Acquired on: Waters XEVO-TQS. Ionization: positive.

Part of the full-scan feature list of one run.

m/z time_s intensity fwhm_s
409.013 8 3.7e7 9
409.205 9 3.3e7 30
831.538 13 2.9e7 8
686.435 18 3.1e7 7
832.882 21 3.1e7 7
409.013 24 3.4e7 45
737.449 24 3.0e7 10
832.818 25 3.3e7 13
832.946 26 3.1e7 14
408.949 27 3.0e7 11
612.249 29 3.4e7 57
832.306 32 3.1e7 13
751.530 33 3.4e7 16
694.564 33 3.2e7 11
359.594 34 3.6e7 10
686.435 34 3.0e7 11
833.010 37 3.0e7 11
832.754 38 3.0e7 17
751.466 39 3.4e7 35
737.385 39 3.1e7 17
487.621 41 3.2e7 45
737.321 42 3.4e7 33
832.626 43 3.0e7 8
712.486 50 3.1e7 13
760.171 50 3.0e7 13
694.564 51 3.0e7 10
832.242 55 2.9e7 19
832.178 56 3.2e7 38
409.141 58 3.4e7 9
409.077 59 3.3e7 17
409.205 61 3.2e7 26
686.371 62 3.6e7 42
831.602 62 3.2e7 29
327.330 63 3.0e7 19
832.754 64 3.2e7 9
408.949 64 3.1e7 22
832.626 65 3.0e7 9
737.449 67 3.2e7 23
832.434 67 3.1e7 10
760.171 69 3.1e7 13
714.278 71 3.0e7 10
751.466 72 3.4e7 16
750.442 74 3.0e7 10
240.074 77 3.1e7 11
240.202 77 2.9e7 7
487.685 78 3.0e7 5
240.266 78 3.0e7 6
326.433 78 3.0e7 6
459.775 79 2.6e7 5
760.043 81 3.7e7 13
759.211 81 3.4e7 14
611.545 82 3.9e7 14
686.307 82 3.6e7 14
760.107 82 3.5e7 11
612.249 82 3.4e7 11
612.185 82 3.4e7 14
759.595 82 3.4e7 13
832.178 82 3.1e7 10
759.467 83 3.7e7 13
759.979 83 3.5e7 13
409.013 83 3.1e7 9
832.818 83 2.9e7 9
832.050 85 3.4e7 14
409.141 85 3.3e7 5
831.666 85 3.2e7 13
832.114 85 3.2e7 8
831.602 85 3.0e7 11
832.434 85 3.0e7 11
832.754 85 3.0e7 11
409.077 85 2.9e7 9
832.946 85 2.9e7 10
757.419 86 3.2e7 10
760.171 86 3.2e7 9
832.562 86 2.9e7 9
409.269 86 2.9e7 9
716.262 88 3.9e7 10
831.794 88 3.5e7 14
730.152 89 4.2e7 25
686.371 89 3.4e7 13
459.711 93 5.6e7 64
487.621 93 5.4e7 31
515.786 93 5.0e7 35
487.685 93 4.9e7 6
459.775 93 4.8e7 5
485.764 93 4.7e7 40
513.737 93 3.3e7 6
515.850 93 3.2e7 6
388.208 94 3.4e7 5
362.666 95 4.3e7 10
388.336 95 3.4e7 6
388.080 95 3.1e7 5
359.594 96 5.3e7 27
240.266 96 4.9e7 11
240.330 96 4.9e7 10
240.202 96 4.8e7 11
240.394 96 4.7e7 9
240.138 96 4.7e7 13
240.074 96 4.7e7 10
240.010 96 4.4e7 13
239.946 96 4.3e7 8
240.458 96 4.2e7 7
334.692 96 4.2e7 24
239.882 96 3.8e7 7
239.818 96 3.5e7 6
240.522 96 3.0e7 5
305.628 97 4.4e7 40
694.884 104 2.7e7 6
751.402 105 5.6e7 59
751.530 105 4.8e7 27
751.722 105 4.6e7 26
751.850 105 4.6e7 31
751.978 105 4.4e7 24
752.042 105 4.1e7 27
752.106 105 4.0e7 23
752.170 105 3.8e7 22
752.234 105 3.5e7 7
832.242 105 3.3e7 8
832.626 105 3.2e7 10
833.778 105 3.2e7 6
409.397 105 3.2e7 9
833.458 105 2.9e7 6
760.299 105 2.8e7 8
736.425 106 3.8e7 21
327.330 106 3.5e7 23
832.306 106 3.2e7 8
712.486 107 3.5e7 29
760.171 109 3.6e7 24
832.498 109 3.3e7 11
737.961 110 5.2e7 23
737.321 110 4.8e7 114
759.531 110 4.1e7 164
760.107 110 3.9e7 145
832.690 110 3.3e7 21
694.564 110 3.3e7 35
832.754 110 3.2e7 19
737.769 111 5.4e7 26
737.833 111 5.3e7 37
737.705 111 5.2e7 23
738.089 111 5.2e7 22
737.897 111 5.2e7 23
738.025 111 5.1e7 24
737.513 111 5.1e7 26
737.577 111 5.0e7 21
737.641 111 4.9e7 22
738.153 111 4.8e7 16
737.449 111 4.7e7 32
738.217 111 4.6e7 13
831.666 111 3.9e7 148
738.281 111 3.7e7 8
409.141 111 3.7e7 42
408.885 111 3.5e7 25
832.562 111 3.2e7 24
487.493 112 4.8e7 138
736.488 112 4.8e7 111
737.385 112 4.7e7 32
409.269 112 3.7e7 40
409.205 112 3.7e7 49
832.114 112 3.6e7 29
832.946 112 3.5e7 19
751.466 113 5.3e7 66
750.442 113 5.0e7 31
751.594 113 4.5e7 37
751.658 113 4.4e7 23
751.786 113 4.3e7 30
751.914 113 4.3e7 27
409.013 113 3.6e7 33
409.333 113 3.3e7 26
734.184 114 3.9e7 147
409.077 114 3.7e7 33
831.602 117 3.7e7 46
694.500 118 4.0e7 142
408.949 118 3.8e7 41
832.178 120 3.2e7 10
832.882 121 3.1e7 18
760.171 128 3.4e7 51
408.821 128 3.2e7 10
362.602 129 4.0e7 138
686.371 129 3.3e7 51
327.330 131 3.3e7 13
757.419 137 3.2e7 30
832.370 137 2.9e7 6
326.433 141 3.4e7 18
408.949 146 3.1e7 16
409.013 151 3.3e7 19
409.141 151 3.3e7 11
832.818 151 3.1e7 11
832.498 153 2.9e7 19
409.205 154 3.3e7 19
831.602 156 3.1e7 35
832.434 156 3.1e7 18
737.449 156 3.0e7 6
485.764 158 3.9e7 9
832.242 158 3.1e7 18
832.690 160 3.4e7 8
832.754 161 3.2e7 48
409.269 161 3.1e7 19
409.205 163 3.1e7 15
327.330 165 3.2e7 26
832.178 167 3.5e7 87
712.486 167 3.2e7 9
409.013 169 3.1e7 9
760.235 170 3.0e7 8
408.949 171 2.9e7 8
535.949 172 3.1e7 15
757.419 178 3.3e7 11
359.594 179 5.3e7 58
751.402 180 2.8e7 10
305.628 182 3.4e7 55
326.433 182 3.0e7 10
832.690 183 3.0e7 8
409.077 184 3.3e7 40
409.013 184 3.3e7 38
760.235 185 3.0e7 8
730.152 186 4.2e7 79
716.326 187 3.2e7 22
832.818 187 3.2e7 25
408.885 187 3.2e7 27
712.486 187 3.0e7 16
409.205 188 3.5e7 23
408.949 188 3.1e7 13
409.269 190 3.3e7 32
326.433 191 3.1e7 9
686.435 191 3.0e7 18
832.434 198 3.0e7 41
831.730 201 3.8e7 145
240.202 202 2.9e7 11
694.564 203 3.2e7 24
832.946 206 3.2e7 18
832.370 206 3.0e7 11
760.235 206 3.0e7 26
712.486 209 3.2e7 19
750.570 210 3.4e7 8
409.077 210 3.2e7 18
409.333 210 3.0e7 14
409.205 211 3.2e7 6
408.949 211 3.1e7 14
832.882 211 2.9e7 32
832.306 211 2.9e7 11
831.538 211 2.9e7 15
750.954 212 4.3e7 14
750.762 212 3.9e7 16
750.698 212 3.9e7 16
750.634 212 3.5e7 8
751.210 212 3.5e7 7
832.498 212 3.2e7 22
683.362 212 3.2e7 8
832.242 212 3.1e7 10
515.786 216 3.5e7 98
715.366 218 1.3e8 11
715.430 218 1.1e8 14
715.558 218 1.0e8 10
715.750 218 9.8e7 13
716.070 218 8.7e7 10
715.942 218 8.5e7 113
716.326 218 5.4e7 8
686.499 218 2.9e7 6
487.685 218 2.8e7 6
715.302 219 1.3e8 112
714.406 219 1.3e8 13
715.494 219 1.1e8 10
715.622 219 9.5e7 39
715.814 219 9.4e7 11
715.686 219 9.2e7 13
715.878 219 9.0e7 10
716.006 219 9.0e7 10
716.134 219 7.6e7 13
716.262 219 6.4e7 9
716.390 219 4.5e7 6
714.278 219 4.1e7 7
832.626 222 3.2e7 17
409.269 224 3.9e7 14
535.629 224 3.9e7 23
409.141 224 3.6e7 67
409.333 224 3.4e7 15
832.370 224 3.4e7 18
831.538 224 2.8e7 10
536.013 225 4.8e7 34
536.077 225 4.7e7 26
535.949 226 4.3e7 40
536.205 226 4.0e7 19
535.693 226 3.9e7 30
612.377 226 3.4e7 18
686.371 226 3.4e7 71
408.885 226 3.4e7 21
686.435 226 3.2e7 24
612.441 226 3.1e7 10
334.692 226 3.1e7 17
535.757 227 4.2e7 29
536.269 227 3.9e7 19
409.013 227 3.9e7 11
408.949 227 3.6e7 19
536.333 227 3.1e7 6
535.821 228 4.6e7 24
535.885 228 4.5e7 34
536.141 228 4.3e7 41
612.313 228 4.0e7 39
408.821 228 3.5e7 9
409.077 228 3.5e7 19
409.205 228 3.5e7 14
831.602 228 3.4e7 48
408.757 228 3.3e7 8
535.501 228 3.2e7 7
832.946 228 3.1e7 18
536.397 228 2.9e7 6
535.565 230 3.5e7 15
757.419 230 3.2e7 41
612.249 231 4.1e7 143
730.152 233 4.0e7 17
609.369 233 3.4e7 14
734.248 233 3.3e7 18
832.562 234 3.0e7 40
714.278 246 5.8e7 65
832.114 246 3.5e7 124
751.402 248 3.9e7 42
737.577 251 5.3e7 39
737.513 251 5.3e7 49
737.961 251 5.1e7 39
737.321 251 4.9e7 228
738.153 251 4.8e7 34
738.217 251 4.3e7 23
738.281 251 3.8e7 25
712.486 252 4.8e7 17
699.108 252 3.9e7 16
698.660 252 3.9e7 22
712.550 252 3.7e7 13
694.692 252 3.4e7 13
699.044 254 4.2e7 24
699.172 254 3.9e7 17
694.628 254 3.6e7 15
716.326 255 7.1e7 47
737.449 255 5.4e7 54
738.025 255 5.1e7 45
716.582 255 3.7e7 23
698.980 257 4.4e7 24
327.330 257 4.1e7 29
694.564 257 3.8e7 16
698.596 257 3.7e7 9
751.530 258 3.6e7 8
716.390 259 5.7e7 59
737.833 259 5.3e7 41
738.089 259 5.0e7 40
716.454 259 5.0e7 40
698.788 259 4.2e7 23
698.852 259 3.9e7 23
737.641 260 5.0e7 40
694.500 260 4.7e7 194
698.916 260 4.5e7 23
698.724 260 4.0e7 21
698.532 260 3.8e7 9
737.897 262 5.5e7 48
737.385 262 5.0e7 71
736.488 262 4.8e7 91
750.506 262 4.4e7 126
751.466 262 3.9e7 22
750.442 262 3.7e7 18
737.769 263 5.3e7 38
737.705 263 5.2e7 45
751.338 263 4.3e7 89
716.518 263 4.0e7 25
751.274 264 4.9e7 330
359.594 266 4.0e7 13
712.486 268 3.4e7 35
686.371 280 3.2e7 35
734.184 282 3.6e7 19
737.769 282 3.0e7 7
459.711 284 3.7e7 26
832.562 288 3.1e7 11
409.141 291 3.0e7 8
485.764 294 3.3e7 21
832.754 294 3.3e7 19
694.564 296 3.0e7 19
832.882 298 3.0e7 13
832.178 299 3.4e7 33
832.690 299 3.2e7 7
831.602 299 3.1e7 17
832.434 299 3.0e7 14
409.205 299 3.0e7 11
327.330 300 3.2e7 10
757.419 304 3.3e7 38
305.628 308 3.4e7 9
612.249 308 3.2e7 21
751.402 311 3.4e7 51
734.248 313 3.3e7 19
832.562 316 2.9e7 16
515.786 319 3.5e7 55
359.594 320 3.4e7 7
409.013 320 3.1e7 18
409.269 320 2.9e7 9
485.764 321 3.7e7 22
535.885 321 3.1e7 16
686.371 322 3.4e7 7
832.818 326 2.9e7 7
832.370 327 3.1e7 13
730.152 332 4.0e7 67
485.764 335 3.7e7 73
831.666 336 3.3e7 86
686.371 338 3.5e7 16
831.602 338 3.1e7 22
409.077 340 3.5e7 49
408.949 340 3.0e7 19
